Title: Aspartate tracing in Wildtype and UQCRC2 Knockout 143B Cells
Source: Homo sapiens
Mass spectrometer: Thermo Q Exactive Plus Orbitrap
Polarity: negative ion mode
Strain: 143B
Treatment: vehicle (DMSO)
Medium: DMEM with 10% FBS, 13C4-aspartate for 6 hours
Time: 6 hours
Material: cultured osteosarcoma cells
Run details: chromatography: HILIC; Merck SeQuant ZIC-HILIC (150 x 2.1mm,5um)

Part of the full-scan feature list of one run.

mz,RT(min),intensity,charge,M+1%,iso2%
130.086,1.54,2.9e5,-,-,-
76.969,1.54,2.7e5,-,-,-
89.023,1.54,2.5e5,-,-,-
750.545,1.54,2.2e5,1,51,-
742.540,1.54,2.0e5,1,54,-
311.168,1.56,3.2e6,-,-,-
107.035,1.56,2.2e5,-,-,-
297.153,1.57,1.5e6,-,-,-
265.148,1.61,5.3e5,1,16,-
820.571,1.64,2.0e6,1,47,14
846.587,1.64,7.6e5,1,55,-
763.561,1.64,4.1e5,1,49,-
298.156,1.64,2.6e5,-,-,-
673.481,1.64,2.3e5,1,46,-
794.554,1.66,3.9e5,1,47,-
269.131,1.66,3.6e5,1,16,-
129.054,1.68,2.9e5,-,-,-
227.201,1.71,5.0e6,1,15,1
806.592,1.71,3.2e5,1,46,-
94.979,1.73,5.7e5,-,-,-
848.600,1.76,2.8e5,-,-,-
236.096,1.76,2.8e5,1,10,5
269.139,1.78,5.9e5,1,14,-
121.039,1.78,2.1e5,-,-,-
106.040,1.85,6.6e5,-,-,-
107.035,1.85,2.1e5,-,-,-
192.048,1.93,3.7e6,1,11,4
165.040,1.93,1.9e5,-,-,-
333.091,1.93,1.3e6,1,16,-
289.101,1.93,8.9e5,1,15,4
242.176,2.03,2.8e5,1,14,-
94.979,2.05,6.0e5,-,-,-
166.053,2.07,1.5e6,-,-,-
106.040,2.12,7.7e5,-,-,-
121.039,2.12,2.2e5,-,-,-
93.033,2.14,4.5e6,-,-,-
166.053,2.14,1.5e6,-,-,-
285.126,2.15,8.3e5,1,15,-
129.054,2.19,2.2e6,1,7,-
207.011,2.19,2.8e5,-,-,-
236.092,2.20,4.3e5,1,13,-
526.165,2.20,3.6e5,1,28,-
202.108,2.22,5.3e5,1,7,-
106.040,2.27,7.1e5,-,-,-
109.039,2.27,2.1e5,-,-,-
87.044,2.29,2.5e5,-,-,-
107.035,2.29,2.2e5,-,-,-
213.963,2.34,4.4e5,1,7,8
141.091,2.34,3.0e5,-,-,-
76.969,2.36,2.5e5,-,-,-
141.091,2.41,2.6e5,-,-,-
192.066,2.41,2.5e5,1,11,-
93.033,2.44,4.4e6,-,-,-
106.040,2.44,6.5e5,-,-,-
83.024,2.44,2.0e5,-,-,-
134.006,2.48,4.4e5,1,10,-
76.969,2.48,2.4e5,-,-,-
106.040,2.51,7.1e5,-,-,-
94.979,2.53,6.4e5,-,-,-
98.023,2.53,2.2e5,-,-,-
87.044,2.56,2.4e5,-,-,-
93.033,2.58,4.5e6,-,-,-
89.023,2.63,2.5e5,-,-,-
249.022,2.68,7.3e5,1,13,5
121.039,2.73,2.2e5,-,-,-
101.059,2.75,3.9e5,-,-,-
76.969,2.75,2.5e5,-,-,-
121.039,2.82,2.1e5,-,-,-
128.034,2.85,3.4e5,-,-,-
115.039,2.85,3.2e5,-,-,-
93.033,2.87,4.5e6,-,-,-
101.059,2.87,4.1e5,1,8,-
141.091,2.87,2.5e5,-,-,-
87.044,2.99,2.1e5,-,-,-
190.053,3.02,9.2e5,1,9,5
93.033,3.09,4.3e6,1,7,-
121.039,3.09,2.1e5,-,-,-
115.039,3.19,2.1e5,-,-,-
128.034,3.21,3.3e5,-,-,-
76.969,3.21,2.4e5,-,-,-
106.040,3.28,5.8e5,-,-,-
353.048,3.28,4.1e5,1,22,-
107.035,3.28,2.1e5,-,-,-
93.033,3.31,4.4e6,1,7,-
166.053,3.31,2.1e6,-,-,-
76.969,3.38,2.5e5,-,-,-
93.033,3.41,4.3e6,-,-,-
121.039,3.45,2.0e5,-,-,-
141.091,3.48,2.4e5,-,-,-
115.039,3.48,2.0e5,-,-,-
94.036,3.50,3.2e5,-,-,-
130.086,3.58,2.7e5,-,-,-
183.065,3.60,4.8e5,1,10,-
106.040,3.60,4.7e5,-,-,-
133.990,3.70,4.3e5,-,-,-
94.036,3.75,2.9e5,-,-,-
168.065,3.77,7.2e5,1,9,-
150.055,3.77,2.9e5,1,11,-
94.979,3.79,6.1e5,-,-,-
85.028,3.79,2.6e5,-,-,-
89.023,3.79,2.4e5,-,-,-
115.039,3.79,2.0e5,-,-,-
106.040,3.82,7.8e5,-,-,-
87.044,3.82,2.5e5,-,-,-
101.023,3.82,2.0e5,-,-,-
94.036,3.84,2.8e5,-,-,-
101.059,3.94,3.6e5,1,6,-
132.867,3.99,2.5e5,-,-,-
141.091,3.99,2.4e5,-,-,-
93.033,4.04,4.3e6,-,-,-
106.040,4.04,7.3e5,-,-,-
83.024,4.04,2.1e5,-,-,-
94.979,4.06,5.9e5,-,-,-
93.033,4.13,4.2e6,-,-,-
129.054,4.13,3.0e5,-,-,-
115.039,4.13,2.4e5,-,-,-
76.969,4.16,2.5e5,-,-,-
89.023,4.23,2.5e5,-,-,-
93.033,4.26,4.1e6,-,-,-
94.979,4.28,5.6e5,-,-,-
106.040,4.28,5.2e5,-,-,-
93.033,4.30,4.3e6,-,-,-
88.039,4.33,5.0e5,-,-,-
141.091,4.42,2.1e5,-,-,-
87.007,4.42,2.1e5,-,-,-
93.033,4.45,4.2e6,-,-,-
218.111,4.45,2.1e5,-,-,-
94.979,4.47,5.4e5,-,-,-
218.092,4.50,2.4e5,-,-,-
240.085,4.50,3.3e5,-,-,-
437.214,4.52,2.5e6,1,21,-
445.199,4.52,4.2e5,1,20,5
318.028,4.52,2.0e5,-,-,-
218.103,4.54,3.5e7,1,10,-
88.039,4.54,8.9e5,-,-,-
146.081,4.54,6.7e5,-,-,-
93.033,4.57,4.2e6,-,-,-
110.974,4.57,8.4e5,-,-,-
459.196,4.57,6.0e5,-,-,-
429.191,4.59,3.7e5,1,19,-
220.106,4.59,3.4e5,1,12,-
93.033,4.64,4.4e6,1,7,-
91.021,4.64,2.6e5,-,-,-
322.077,4.64,2.4e5,-,-,-
106.040,4.66,1.2e6,1,7,-
107.035,4.66,4.0e5,-,-,-
101.059,4.66,3.6e5,-,-,-
132.055,4.66,3.1e5,-,-,-
89.023,4.66,2.7e5,-,-,-
94.979,4.69,5.9e5,-,-,-
121.039,4.69,2.5e5,-,-,-
281.099,4.74,3.7e5,-,-,-
93.033,4.78,4.3e6,-,-,-
141.091,4.83,2.5e5,1,10,-
164.070,4.86,9.1e6,1,10,-
147.044,4.86,5.2e5,-,-,-
130.050,4.86,2.0e5,-,-,-
94.979,4.88,6.2e5,-,-,-
166.017,4.88,2.7e5,-,-,-
107.035,4.90,5.2e5,-,-,-
109.039,4.90,3.5e5,-,-,-
132.055,4.90,3.2e5,-,-,-
83.024,4.90,3.2e5,-,-,-
145.050,4.90,2.0e5,-,-,-
190.071,4.93,4.6e5,1,8,-
181.050,4.98,5.5e5,-,-,-
93.033,5.00,4.0e6,-,-,-
76.969,5.07,2.8e5,-,-,-
129.054,5.15,2.8e5,-,-,-
166.053,5.17,2.6e6,-,-,-
121.039,5.17,2.5e5,-,-,-
106.040,5.19,1.9e6,-,-,-
107.035,5.19,5.6e5,-,-,-
83.024,5.19,3.6e5,-,-,-
132.055,5.19,3.6e5,-,-,-
145.050,5.19,3.0e5,-,-,-
76.969,5.19,2.8e5,-,-,-
141.091,5.19,2.8e5,-,-,-
93.033,5.24,4.1e6,-,-,-
89.023,5.27,2.3e6,-,-,-
160.060,5.29,3.5e5,1,10,-
93.033,5.36,4.2e6,-,-,-
76.969,5.39,2.9e5,-,-,-
130.086,5.41,1.1e7,1,7,1
106.040,5.44,6.2e5,1,5,-
169.097,5.44,3.2e5,1,11,-
116.927,5.44,2.8e5,-,-,-
89.023,5.46,7.7e6,1,4,1
101.023,5.46,2.1e5,-,-,-
90.026,5.56,2.2e5,-,-,-
94.979,5.58,8.5e5,-,-,-
106.040,5.58,5.9e5,-,-,-
129.037,5.61,2.3e5,-,-,-
107.035,5.68,3.6e5,-,-,-
121.039,5.68,2.5e5,-,-,-
132.055,5.68,2.5e5,-,-,-
109.039,5.68,2.4e5,-,-,-
83.024,5.68,1.9e5,-,-,-
87.044,5.70,2.1e5,-,-,-
217.082,5.75,2.0e6,1,9,-
237.091,5.77,2.9e5,1,10,-
150.016,5.77,2.6e5,-,-,-
98.023,5.80,2.1e5,-,-,-
128.034,5.85,1.7e7,1,6,-
279.060,5.85,4.1e5,1,13,-
148.043,5.87,1.1e6,-,-,-
146.965,5.87,4.8e5,-,-,-
213.012,5.87,4.5e5,1,6,-
339.123,5.87,2.3e5,1,16,2
115.039,5.89,2.2e5,-,-,-
203.082,5.97,2.1e6,1,12,-
208.028,5.97,4.4e5,1,8,7
187.071,6.02,5.7e5,1,8,-
106.040,6.06,4.3e5,-,-,-
74.023,6.09,2.6e5,-,-,-
121.039,6.09,2.5e5,-,-,-
129.054,6.11,2.9e5,-,-,-
98.023,6.16,2.8e5,-,-,-
146.045,6.19,3.8e6,-,-,-
116.034,6.23,3.6e5,-,-,-
147.048,6.23,2.4e5,-,-,-
93.033,6.28,3.8e6,1,7,-
116.070,6.33,2.3e5,-,-,-
129.054,6.38,2.6e5,-,-,-
93.033,6.40,3.9e6,-,-,-
106.040,6.40,6.8e5,-,-,-
107.035,6.40,2.0e5,-,-,-
93.033,6.48,3.8e6,-,-,-
76.969,6.52,6.0e5,-,-,-
157.024,6.52,2.3e5,-,-,-
113.034,6.52,1.9e5,-,-,-
94.979,6.55,1.5e6,-,-,-
172.957,6.57,5.6e5,-,-,-
116.070,6.60,4.7e6,1,6,-
154.946,6.65,3.6e5,-,-,-
151.025,6.67,2.5e5,-,-,-
93.033,6.69,3.8e6,-,-,-
129.054,6.79,2.9e5,1,7,-
114.055,6.81,6.4e5,1,6,-
106.040,6.84,8.4e5,-,-,-
107.035,6.84,3.0e5,-,-,-
109.039,6.84,2.6e5,-,-,-
132.055,6.84,2.0e5,-,-,-
121.039,6.86,2.6e5,-,-,-
129.054,6.89,2.8e5,1,8,-
94.036,6.89,2.7e5,-,-,-
115.039,6.89,2.0e5,-,-,-
202.048,6.96,6.3e5,1,11,-
384.126,6.96,2.8e5,-,-,-
180.066,6.98,9.2e6,1,10,1
170.996,6.98,3.1e5,-,-,-
194.905,6.98,2.7e5,-,-,-
383.122,6.99,1.5e6,-,-,-
391.154,6.99,1.0e6,1,18,4
399.096,6.99,3.2e5,1,20,-
354.031,7.01,4.9e5,-,-,-
212.023,7.06,7.2e5,1,7,4
93.033,7.15,3.8e6,-,-,-
115.039,7.15,2.2e5,-,-,-
135.029,7.20,2.7e5,-,-,-
141.091,7.27,2.4e5,-,-,-
116.070,7.32,7.2e5,-,-,-
116.927,7.32,3.9e5,-,-,-
287.052,7.42,2.0e5,1,10,-
93.033,7.44,3.8e6,-,-,-
135.029,7.44,2.3e6,1,5,-
111.019,7.52,2.0e5,-,-,-
245.043,7.57,1.3e6,1,8,2
305.045,7.61,2.3e5,-,-,-
76.969,7.69,5.7e5,-,-,-
181.071,7.74,1.7e6,1,7,1
123.044,7.74,9.8e5,-,-,-
106.040,7.74,7.5e5,-,-,-
116.070,7.78,6.3e5,-,-,-
91.021,7.78,2.7e5,-,-,-
169.833,7.83,1.9e5,-,-,-
106.040,7.86,7.5e5,-,-,-
107.035,7.86,2.6e5,-,-,-
199.804,7.86,2.4e5,-,-,-
132.055,7.86,2.2e5,-,-,-
202.071,7.88,2.6e5,-,-,-
285.045,7.88,2.2e5,-,-,-
210.931,7.88,2.1e5,-,-,-
217.048,7.91,2.3e6,1,7,36
134.893,7.91,1.3e6,-,-,-
208.934,7.91,5.1e5,-,-,-
92.927,7.91,2.9e5,-,-,-
94.924,7.91,2.1e5,-,-,-
165.039,7.93,4.2e5,-,-,-
78.958,7.93,2.9e5,-,-,-
290.088,7.95,2.8e5,-,-,-
157.036,7.98,3.4e5,-,-,-
152.871,7.98,2.3e5,-,-,-
275.054,8.00,4.5e5,1,10,3
89.023,8.02,4.2e5,-,-,-
308.098,8.03,1.8e6,1,13,2
171.005,8.05,3.1e6,1,4,-
256.095,8.05,9.7e5,-,-,-
318.095,8.05,8.7e5,1,10,-
197.021,8.05,8.1e5,1,6,-
329.005,8.05,3.6e5,1,11,71
226.048,8.05,2.0e5,1,6,-
118.050,8.07,1.5e7,1,5,-
292.072,8.07,5.6e6,1,9,32
130.086,8.07,4.1e5,-,-,-
72.008,8.07,2.6e5,-,-,-
249.109,8.07,2.3e5,-,-,-
242.079,8.08,1.1e7,1,8,-
549.175,8.08,5.2e5,1,19,36
74.023,8.10,1.5e6,1,2,-
78.958,8.10,4.1e5,-,-,-
96.968,8.12,7.8e5,-,-,-
245.923,8.12,2.3e5,1,3,-
80.915,8.17,3.5e5,-,-,-
247.920,8.17,2.2e5,-,-,-
89.023,8.19,3.3e5,-,-,-
196.064,8.19,2.5e5,-,-,-
162.841,8.22,1.0e6,-,-,-
164.838,8.22,9.1e5,-,-,-
347.075,8.22,7.9e5,-,-,-
166.834,8.22,3.7e5,-,-,-
130.050,8.22,3.6e5,-,-,-
130.061,8.22,3.5e5,-,-,-
215.032,8.24,1.3e7,1,7,35
154.061,8.24,1.9e6,1,7,-
88.039,8.24,1.0e6,1,3,-
168.042,8.24,7.3e5,-,-,-
208.934,8.24,5.7e5,-,-,-
165.836,8.24,5.6e5,-,-,-
163.839,8.24,5.2e5,-,-,-
246.057,8.24,4.0e5,-,-,-
349.071,8.24,2.7e5,-,-,-
210.931,8.24,2.4e5,-,-,-
346.055,8.24,5.3e5,-,-,-
195.050,8.26,2.5e6,1,7,-
80.915,8.26,5.5e5,-,-,-
576.030,8.27,5.3e5,1,18,32
698.078,8.29,4.6e5,1,23,30
307.114,8.29,4.2e5,1,15,-
130.086,8.29,4.1e5,-,-,-
98.965,8.29,2.7e5,-,-,-
78.917,8.31,5.0e5,-,-,-
132.867,8.31,4.3e5,-,-,-
160.841,8.31,4.2e5,-,-,-
162.838,8.31,3.6e5,-,-,-
134.864,8.31,2.5e5,-,-,-
540.053,8.32,2.5e6,1,18,-
134.893,8.34,1.4e6,-,-,-
106.040,8.34,8.1e5,-,-,-
109.039,8.34,3.8e5,-,-,-
145.053,8.34,2.1e5,-,-,-
132.055,8.34,2.0e5,-,-,-
662.102,8.36,1.1e6,1,26,-
197.807,8.36,5.4e5,-,-,-
136.890,8.36,4.9e5,-,-,-
89.023,8.36,4.0e5,-,-,-
195.810,8.36,3.9e5,-,-,-
128.053,8.36,3.4e5,-,-,-
349.077,8.36,3.0e5,1,21,55
123.044,8.38,7.0e5,-,-,-
203.020,8.38,6.0e5,-,-,-
205.017,8.38,2.1e5,-,-,-
139.983,8.41,6.9e5,-,-,-
218.066,8.41,6.7e5,-,-,-
145.054,8.41,5.1e5,-,-,-
457.167,8.41,2.0e5,1,18,-
325.125,8.41,3.2e5,-,-,-
129.091,8.43,1.4e6,-,-,-
129.054,8.43,3.1e5,-,-,-
313.113,8.44,9.2e5,1,13,-
459.169,8.44,5.6e5,1,27,13
493.119,8.44,2.5e5,1,35,39
145.061,8.45,7.8e7,1,0,1
127.050,8.45,8.6e6,-,-,-
146.064,8.45,4.4e6,1,2,-
109.039,8.45,6.3e5,-,-,-
130.086,8.45,6.0e5,-,-,-
146.058,8.45,5.9e5,-,-,-
101.071,8.45,4.1e5,-,-,-
125.034,8.45,3.5e5,-,-,-
144.065,8.48,5.2e5,1,19,-
292.058,8.50,4.5e5,1,10,4
167.043,8.50,2.4e5,-,-,-
487.178,8.51,2.8e5,-,-,-
438.115,8.51,2.5e5,1,23,19
124.006,8.55,3.3e7,1,2,5
143.107,8.55,1.2e6,-,-,-
79.956,8.55,1.1e6,-,-,-
121.028,8.55,9.8e5,-,-,-
271.004,8.55,8.0e5,1,5,11
125.005,8.55,2.5e5,-,-,-
145.068,8.55,2.1e5,-,-,-
466.123,8.55,1.3e6,1,16,3
302.099,8.55,2.1e5,-,-,-
93.033,8.57,3.3e6,-,-,-
129.091,8.57,1.7e6,-,-,-
94.979,8.57,9.8e5,-,-,-
123.044,8.57,8.7e5,-,-,-
249.022,8.57,4.7e5,1,6,9
89.023,8.57,4.5e5,-,-,-
